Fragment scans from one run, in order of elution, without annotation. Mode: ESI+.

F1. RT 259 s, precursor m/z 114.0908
110.028	12
114.091	100

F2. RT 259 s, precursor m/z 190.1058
87.042	66
87.907	61
100.077	53
116.068	57
119.054	49
123.033	69
130.087	60
135.115	50
145.064	71
148.971	69
155.099	69
163.039	66
167.002	61
190.105	100

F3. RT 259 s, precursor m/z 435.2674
82.022	28
141.089	24
177.002	25
192.114	25
229.206	41
296.080	26
302.155	22
321.152	23
323.984	24
325.198	24
371.196	24
372.238	28
422.165	24
435.262	100

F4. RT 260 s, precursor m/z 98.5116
79.003	33
87.004	100
88.004	40
96.009	33
96.026	28

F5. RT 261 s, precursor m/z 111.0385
79.929	48
87.004	51
88.023	100
96.007	59
97.030	57
99.009	47
101.030	72
109.039	35

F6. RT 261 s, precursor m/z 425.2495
101.058	100
170.081	97
193.220	80
199.129	69
201.125	75
210.118	70
281.231	75
293.217	99
331.097	75
368.096	83
368.207	79
376.878	90
399.380	73
406.306	72

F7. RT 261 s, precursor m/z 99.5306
79.020	100
88.027	85
96.007	18
97.011	69
97.024	66

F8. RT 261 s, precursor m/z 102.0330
79.018	61
88.023	100
97.030	48
97.988	16

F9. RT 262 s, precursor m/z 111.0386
79.020	100
79.080	9
85.029	59
87.004	69
88.021	64
96.003	62
97.031	67
99.016	62
100.014	24
107.013	39
108.033	54

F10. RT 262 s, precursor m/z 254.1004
119.084	24
123.115	28
125.095	27
135.078	36
172.096	100
173.098	29
191.071	29
196.138	35
211.102	39
214.003	28
229.950	24
233.989	51
237.143	29
254.102	70

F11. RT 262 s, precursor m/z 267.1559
101.054	31
101.941	36
113.138	28
119.084	27
123.115	30
172.096	32
191.107	30
203.135	19
233.150	32
246.033	23
251.160	26
251.236	29
258.110	29
267.155	100

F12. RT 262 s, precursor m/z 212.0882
83.028	70
125.984	80
130.086	100
131.109	75
149.139	86
149.939	49
151.048	96
169.990	86
170.981	72
193.008	78
195.007	86
195.123	97
196.127	77
205.932	100

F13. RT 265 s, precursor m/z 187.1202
102.060	28
116.072	31
125.099	35
127.093	26
133.106	41
151.073	43
170.076	22
187.118	100

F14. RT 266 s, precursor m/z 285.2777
85.101	39
109.104	43
110.101	41
137.129	43
144.072	48
184.069	38
205.174	38
215.197	42
241.112	38
241.199	39
242.206	37
261.047	43
267.117	39
285.275	100

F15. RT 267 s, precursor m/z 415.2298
118.088	26
123.047	21
143.091	27
172.104	24
181.052	29
227.132	38
291.110	22
332.661	24
369.265	22
379.260	25
397.217	23
398.228	22
411.125	22
415.234	100

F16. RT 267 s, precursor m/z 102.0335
79.016	57
79.045	60
84.959	42
88.022	100
100.028	59

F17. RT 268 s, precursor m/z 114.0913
113.030	4
114.030	11
114.070	12
114.091	100
114.117	17

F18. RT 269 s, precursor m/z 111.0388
87.004	100
96.007	49
97.026	16
99.012	60
100.008	66
102.034	10
108.021	48

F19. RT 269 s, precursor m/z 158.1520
95.084	18
97.967	14
141.063	11
141.091	17
149.165	9
158.154	100

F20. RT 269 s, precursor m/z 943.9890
161.060	39
174.070	51
303.154	39
367.037	43
399.165	46
509.121	47
573.158	39
575.316	39
605.298	45
662.138	47
734.422	47
835.007	61
908.727	39
943.990	100

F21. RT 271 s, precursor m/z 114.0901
104.017	9
114.091	100

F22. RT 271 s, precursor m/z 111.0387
79.017	90
85.009	41
87.005	86
96.011	83
97.022	75
99.014	30
100.034	100
107.013	90

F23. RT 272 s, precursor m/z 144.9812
103.955	60
104.023	5
121.964	100
127.032	26
127.109	32
131.054	30
131.961	23
133.965	34
142.013	33
144.980	74

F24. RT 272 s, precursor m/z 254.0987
172.099	51
173.096	16
178.978	17
194.072	21
194.987	17
195.969	13
203.106	21
212.007	12
213.922	15
214.923	18
223.131	17
242.085	17
254.099	100

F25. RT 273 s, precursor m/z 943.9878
167.063	19
219.117	19
249.076	18
284.108	21
309.123	20
322.008	17
361.101	18
384.235	18
398.038	28
427.167	18
719.687	19
747.832	19
865.215	23
943.990	100

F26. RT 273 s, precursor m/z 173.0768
83.931	39
99.079	37
114.092	46
140.949	29
144.125	37
148.979	32
148.996	28
149.936	22
155.124	33
156.106	39
158.086	40
163.082	39
173.076	100

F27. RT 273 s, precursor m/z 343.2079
96.073	30
146.047	22
179.137	27
183.180	24
188.093	18
193.115	22
240.229	100
291.188	18
309.165	22
309.210	21
311.213	22
325.237	22
326.210	20
343.206	39

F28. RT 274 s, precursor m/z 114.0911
98.065	4
114.090	100

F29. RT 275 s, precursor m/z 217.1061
80.955	28
133.923	32
163.036	34
164.884	4
176.994	28
192.964	10
198.983	26
199.022	29
217.104	100

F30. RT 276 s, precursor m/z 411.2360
114.842	45
123.111	42
125.077	45
161.133	50
183.132	43
209.197	59
213.108	54
217.126	41
235.146	50
237.119	49
243.014	44
286.099	46
363.189	52
411.232	100

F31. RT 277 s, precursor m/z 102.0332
79.018	31
88.022	100
90.875	6
97.028	61

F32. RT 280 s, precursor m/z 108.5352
87.007	28
88.508	25
89.504	25
90.947	19
98.512	100
99.555	11
99.736	9
100.107	4

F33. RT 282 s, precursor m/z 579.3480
234.089	40
242.157	38
245.939	36
277.168	38
391.859	42
396.909	41
407.337	41
409.160	42
419.271	38
444.020	41
445.277	46
522.071	36
547.203	40
577.339	100

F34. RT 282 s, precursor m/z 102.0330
79.015	27
88.022	100
88.103	4
97.028	44
100.051	7
102.034	24

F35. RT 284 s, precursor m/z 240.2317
89.061	10
133.076	9
172.096	10
178.165	10
199.980	9
207.934	10
209.108	10
209.131	18
217.120	11
219.944	10
221.066	9
222.194	11
223.214	9
240.232	100

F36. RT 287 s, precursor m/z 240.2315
129.048	14
163.072	21
172.100	20
173.101	16
177.966	15
202.096	22
229.889	3
237.073	15
240.232	100

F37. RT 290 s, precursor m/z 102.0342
79.016	100
84.959	30
88.021	50
90.020	30
97.028	28
100.030	35

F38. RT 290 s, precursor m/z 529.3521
98.034	22
113.093	16
140.070	16
226.996	18
227.134	25
250.147	16
271.135	16
333.162	18
384.251	21
488.411	18
519.009	20
526.288	21
527.323	28
529.349	100

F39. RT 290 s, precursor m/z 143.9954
88.030	21
96.044	53
102.968	28
103.958	30
121.965	100
125.986	72
133.048	48
134.972	35

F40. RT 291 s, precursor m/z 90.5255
79.017	59
80.024	23
88.022	100
88.075	9
89.023	32

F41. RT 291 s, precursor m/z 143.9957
84.959	62
103.954	32
121.965	100
125.964	28
125.984	43
126.972	28
126.997	37
131.957	24

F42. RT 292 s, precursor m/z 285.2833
139.114	19
152.071	22
175.089	20
183.177	17
191.123	20
240.145	21
240.233	100
241.228	24
249.911	18
257.029	18
261.105	31
267.270	25
268.878	20
269.184	18

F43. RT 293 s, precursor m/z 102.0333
79.017	100
84.965	31
88.022	91
97.027	29

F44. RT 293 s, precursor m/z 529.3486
95.014	31
107.085	24
162.985	27
229.137	27
283.154	25
313.152	31
322.693	30
383.207	26
465.284	27
509.991	25
511.312	26
520.029	25
527.339	36
529.347	100

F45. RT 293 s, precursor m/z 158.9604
96.975	79
101.078	85
113.095	33
128.948	79
141.959	100

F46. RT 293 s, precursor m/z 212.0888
97.099	60
127.030	62
130.082	45
141.055	76
153.068	100
157.028	86
162.007	91
170.981	79
193.118	91
195.123	34

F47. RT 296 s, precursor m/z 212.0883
97.990	40
98.063	39
121.061	36
130.093	49
151.048	24
157.026	8
195.121	34
199.867	9
212.087	100

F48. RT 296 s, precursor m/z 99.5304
79.015	30
80.989	51
88.026	96
97.032	100

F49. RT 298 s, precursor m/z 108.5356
77.997	55
87.000	45
96.007	49
98.511	100

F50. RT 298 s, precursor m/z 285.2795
76.896	45
86.105	45
123.115	43
127.111	46
135.118	50
135.967	59
139.979	41
173.023	39
205.172	61
220.221	41
240.231	100
278.158	52
279.167	47
285.283	91

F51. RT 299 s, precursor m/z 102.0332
79.018	50
88.021	100
88.035	28
88.039	57
91.021	54
97.028	46

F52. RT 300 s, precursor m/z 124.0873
79.015	62
124.086	100

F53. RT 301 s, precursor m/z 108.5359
87.002	83
90.946	100
96.008	80
98.014	97

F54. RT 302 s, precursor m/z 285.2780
89.059	69
109.099	88
111.077	76
112.907	59
136.116	78
149.098	100
159.113	77
191.181	78
232.920	74
237.104	95
249.179	58
254.105	68
262.933	82
273.247	74

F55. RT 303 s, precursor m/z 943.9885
269.116	24
280.082	24
290.148	30
403.207	26
467.134	27
472.278	27
677.309	30
700.574	27
705.767	26
717.199	23
725.967	27
900.990	24
922.805	29
943.994	100

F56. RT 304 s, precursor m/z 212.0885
113.960	45
123.003	61
130.084	76
139.112	55
184.893	69
195.135	53
199.067	57
212.088	100

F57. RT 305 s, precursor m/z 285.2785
113.100	41
121.101	39
168.075	44
173.148	35
186.046	42
213.082	44
225.092	27
231.172	28
236.874	34
237.143	38
246.925	44
251.214	28
270.772	32
285.277	100

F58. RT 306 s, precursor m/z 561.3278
167.117	70
184.066	71
188.079	70
189.117	73
214.122	78
219.128	67
245.138	81
356.222	70
371.173	70
401.212	78
422.901	70
445.256	69
498.488	69
559.285	100

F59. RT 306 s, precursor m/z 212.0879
97.038	28
98.104	13
105.072	46
125.099	47
130.085	72
135.113	28
143.053	41
151.983	45
154.968	27
166.168	18
169.987	30
170.940	34
171.992	46
212.090	100

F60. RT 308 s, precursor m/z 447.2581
133.062	80
166.035	38
223.131	49
231.126	56
245.136	100
261.992	43
263.859	44
271.155	40
353.825	51
377.222	43
405.954	46
428.228	44
430.261	40
445.325	71

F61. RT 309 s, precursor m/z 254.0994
85.102	21
88.047	24
139.114	18
149.136	21
166.076	25
171.177	29
172.097	100
183.107	19
195.008	25
227.143	24
229.986	18
231.106	24
237.033	28
254.103	39

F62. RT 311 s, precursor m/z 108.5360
89.508	34
89.809	6
98.512	100
98.601	17
98.811	5

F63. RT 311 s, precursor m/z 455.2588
105.033	21
107.087	18
165.088	17
235.130	17
239.124	18
257.089	17
274.129	21
288.164	18
307.775	17
361.691	21
366.036	17
408.244	17
438.304	18
455.261	100

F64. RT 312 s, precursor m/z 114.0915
102.512	14
114.091	100

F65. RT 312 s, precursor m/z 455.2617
109.073	36
123.113	34
213.088	35
221.995	34
227.131	31
229.116	40
284.088	38
319.154	31
326.702	31
339.209	34
376.879	32
433.142	36
439.228	31
455.260	100

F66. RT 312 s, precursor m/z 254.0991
87.050	31
101.060	32
135.120	29
137.133	45
141.159	42
163.903	32
172.095	100
179.185	30
186.934	27
195.007	38
216.948	27
219.211	31
236.177	32
254.097	56

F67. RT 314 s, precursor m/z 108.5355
87.001	100
89.007	73
91.903	68
96.009	22
98.016	86
100.047	29

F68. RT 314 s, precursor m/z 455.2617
113.095	57
132.982	58
169.079	52
187.105	51
212.091	46
223.104	52
227.128	42
254.096	49
268.112	49
370.882	49
377.211	71
413.268	48
440.204	51
455.262	100

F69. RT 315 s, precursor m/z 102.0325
74.886	40
79.018	71
84.959	32
88.025	100
92.101	31
97.029	71
100.032	33

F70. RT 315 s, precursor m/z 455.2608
197.117	25
201.120	19
238.173	23
247.182	21
287.280	20
291.267	25
319.246	20
357.183	21
369.261	21
398.070	22
416.159	24
453.249	20
453.319	20
455.261	100

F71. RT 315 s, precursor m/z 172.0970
86.061	41
88.079	49
89.938	100
109.957	91
114.940	87
130.961	44
131.925	59
148.976	83
149.003	61
149.934	86
153.095	83
153.977	63
155.144	63
172.099	84

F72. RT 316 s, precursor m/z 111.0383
79.020	83
87.004	80
87.083	30
88.022	100
90.905	14
91.026	70
96.007	80
97.030	99
99.014	70
100.022	94
101.016	25
107.017	46
109.017	79

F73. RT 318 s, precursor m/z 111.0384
75.010	32
79.017	63
88.023	100
97.011	45
99.016	51
100.010	44
106.013	36
109.039	36

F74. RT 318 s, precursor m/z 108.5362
78.496	22
89.508	31
89.871	11
97.030	25
98.010	10
98.513	100
98.532	26
99.535	27

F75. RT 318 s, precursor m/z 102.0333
79.019	97
84.959	32
88.023	100
92.948	25
97.027	66
100.033	28
102.030	10

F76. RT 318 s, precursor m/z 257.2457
85.097	27
115.072	38
133.087	43
162.045	30
178.112	27
183.105	36
185.019	52
191.088	29
214.119	32
216.049	30
221.078	29
236.174	32
237.226	27
257.243	100

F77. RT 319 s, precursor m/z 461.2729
125.095	45
135.078	26
179.068	34
203.129	29
227.127	100
228.136	27
233.135	34
235.139	28
245.140	87
273.168	32
393.309	33
443.268	55
444.276	35
459.264	32

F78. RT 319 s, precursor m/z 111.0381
79.017	62
87.000	50
88.038	51
99.013	100

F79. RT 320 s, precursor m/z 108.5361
87.003	18
98.511	100
98.558	4
100.234	15
106.034	17

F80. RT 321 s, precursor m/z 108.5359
86.005	36
89.508	66
97.513	53
98.512	100
99.532	58
100.193	50
100.238	18

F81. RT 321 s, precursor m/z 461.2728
189.136	57
196.019	69
196.091	70
227.123	100
232.116	63
245.131	56
285.961	52
322.126	57
346.086	52
361.226	55
425.247	65
441.326	56
443.263	56
445.248	51

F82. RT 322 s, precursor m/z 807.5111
119.086	13
290.245	20
292.091	17
393.243	12
393.307	100
393.342	20
394.312	51
395.318	16
433.303	13
437.193	20
465.211	12
686.794	12
805.457	15
805.534	14

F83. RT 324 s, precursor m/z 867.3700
176.814	13
452.192	19
453.166	100
454.177	45
455.159	16
455.218	15
474.995	15
498.146	17
544.175	17
625.666	16
633.362	18
672.877	17
762.851	14
865.501	17

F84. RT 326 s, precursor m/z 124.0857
91.026	47
97.028	58
100.032	36
101.034	32
106.009	17
106.990	13
124.086	100

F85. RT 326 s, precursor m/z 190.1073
87.044	100
112.954	32
119.090	45
125.106	53
130.082	78
131.084	43
132.005	53
154.963	52
167.950	47
172.978	34
173.012	55
173.117	45
179.060	47
190.111	53

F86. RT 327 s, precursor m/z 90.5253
79.026	61
87.883	16
88.023	100

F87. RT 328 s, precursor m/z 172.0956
87.044	88
114.093	74
116.130	89
130.968	86
133.976	74
134.041	77
136.931	62
142.044	80
148.981	100
149.939	80
159.040	27
163.046	91

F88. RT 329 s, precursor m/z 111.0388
79.017	39
87.004	53
88.022	100
88.997	48
97.011	45
97.030	49
98.008	8
99.014	39

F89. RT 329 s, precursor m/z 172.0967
89.933	69
111.046	86
112.953	83
114.089	100
131.931	95
139.908	9
148.978	57
154.960	34
172.098	75

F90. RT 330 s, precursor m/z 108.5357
86.007	100
98.016	59

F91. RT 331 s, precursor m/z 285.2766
81.069	27
82.947	34
85.104	54
95.082	30
98.063	29
117.051	31
133.103	33
186.059	29
199.176	28
215.045	57
226.095	30
226.954	28
229.216	30
285.278	100

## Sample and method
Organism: Homo sapiens
Mass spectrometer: maXis
Study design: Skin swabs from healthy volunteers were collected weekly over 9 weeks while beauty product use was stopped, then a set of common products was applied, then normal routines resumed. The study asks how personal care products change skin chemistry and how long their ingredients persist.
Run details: clinical group: healthy; material: skin swab, Foot; treatment: personal products before study; method: C18 positive ESI, maXis Q-TOF; time: week 0
Title: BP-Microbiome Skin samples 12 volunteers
